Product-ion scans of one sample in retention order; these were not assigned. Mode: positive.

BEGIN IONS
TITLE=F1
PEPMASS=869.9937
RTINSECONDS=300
130.0862 264
199.1078 322
312.1929 107
313.1902 83
318.1821 180
346.1768 920
347.1801 198
360.1927 231
397.2457 200
445.2449 999
446.2483 241
539.3195 248
540.3237 83
587.3185 118
624.3708 707
625.3751 233
756.4321 85
841.4822 81
END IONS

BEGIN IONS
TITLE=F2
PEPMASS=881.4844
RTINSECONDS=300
130.0863 92
155.1184 147
183.1145 170
199.1078 191
261.1259 104
312.1957 88
318.1816 225
346.1775 723
347.1805 178
360.1918 227
445.2435 999
446.2447 317
624.3649 92
693.3571 558
694.3608 250
725.3918 106
725.8904 113
841.4792 102
END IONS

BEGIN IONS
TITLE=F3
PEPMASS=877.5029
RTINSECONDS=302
120.0814 91
130.0866 227
183.1138 108
199.1082 395
312.1934 100
318.1823 233
346.1766 999
347.1801 200
360.1919 242
397.2461 181
445.2450 979
446.2495 239
468.2816 112
539.3184 289
540.3210 96
601.3348 128
638.3876 786
639.3906 274
END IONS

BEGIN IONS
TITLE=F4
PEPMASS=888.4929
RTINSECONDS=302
155.1176 144
183.1134 169
199.1068 333
261.1244 95
318.1808 148
334.1723 145
346.1769 631
347.1835 149
360.1936 249
445.2446 999
446.2473 272
552.8153 84
553.3068 110
638.3843 102
693.3587 443
694.3620 246
732.9053 100
841.4907 96
END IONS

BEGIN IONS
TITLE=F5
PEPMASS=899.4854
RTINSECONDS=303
123.0415 68
123.0809 62
181.0842 68
199.1071 90
237.1151 68
318.1842 101
346.1740 254
427.1870 60
445.2436 155
446.2510 73
693.3651 130
694.3532 85
843.9490 66
895.9771 85
896.4754 193
896.9745 98
897.4937 62
899.4846 999
END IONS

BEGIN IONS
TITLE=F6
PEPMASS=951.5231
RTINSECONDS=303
199.1066 260
263.1393 937
264.1435 149
277.1562 319
312.1946 130
327.2048 142
346.1764 736
347.1775 183
355.1978 122
360.1938 210
445.2454 999
446.2464 174
539.3184 130
558.2968 137
638.3889 317
639.3911 223
756.4256 145
841.4807 137
END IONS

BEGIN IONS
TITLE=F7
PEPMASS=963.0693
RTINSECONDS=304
270.1443 111
277.1562 146
296.1970 176
346.1758 148
355.1993 306
440.2487 362
445.2442 168
454.2687 126
537.3387 106
653.3596 379
654.3680 125
738.4129 320
739.4155 151
816.4962 999
817.4999 432
818.5008 115
823.4682 394
824.4739 178
END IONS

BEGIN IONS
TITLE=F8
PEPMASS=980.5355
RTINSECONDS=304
199.1085 179
334.1770 999
335.1807 188
346.1761 356
355.1964 185
360.1909 185
376.1906 329
397.2452 210
445.2446 578
446.2502 193
454.2704 285
461.2387 265
516.2780 311
542.2998 182
558.2952 277
624.3720 480
842.4822 206
855.5000 189
END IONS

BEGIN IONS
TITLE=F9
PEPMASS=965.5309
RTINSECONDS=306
199.1090 287
217.1320 180
320.1606 999
321.1648 165
346.1771 734
355.1999 252
360.1927 512
397.2471 168
440.2537 204
445.2428 981
502.2651 293
542.2963 347
624.3727 490
625.3740 162
738.4122 211
756.4274 225
824.4669 421
841.4761 282
END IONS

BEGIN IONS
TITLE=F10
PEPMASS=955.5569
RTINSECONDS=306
199.1105 189
277.1554 171
282.1817 249
300.1920 231
346.1783 359
355.2004 409
360.1903 232
431.2251 153
440.2511 458
445.2445 335
542.2976 155
653.3655 277
654.3668 141
738.4152 213
802.4803 999
803.4824 387
823.4692 307
824.4697 153
END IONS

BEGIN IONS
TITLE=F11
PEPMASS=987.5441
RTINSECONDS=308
231.1487 106
334.1769 999
335.1805 173
346.1755 402
360.1907 135
362.1718 109
376.1884 264
397.2464 158
445.2444 663
446.2483 156
461.2401 200
516.2836 172
539.3179 198
558.2932 191
638.3889 383
639.3906 102
796.4340 109
841.4778 140
END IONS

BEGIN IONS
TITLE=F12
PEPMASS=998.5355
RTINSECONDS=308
199.1070 177
231.1495 265
318.1810 167
334.1773 999
335.1810 236
346.1757 611
347.1819 164
376.1909 224
397.2411 294
445.2444 791
446.2436 259
461.2370 398
516.2866 229
538.2615 706
539.2666 240
913.4379 354
914.4489 210
994.5196 246
END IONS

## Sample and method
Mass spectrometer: impact HD
Study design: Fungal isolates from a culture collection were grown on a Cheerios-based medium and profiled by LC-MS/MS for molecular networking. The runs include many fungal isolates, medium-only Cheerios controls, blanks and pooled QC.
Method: LC-MS/MS, Bruker impact HD
Run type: blank
Project: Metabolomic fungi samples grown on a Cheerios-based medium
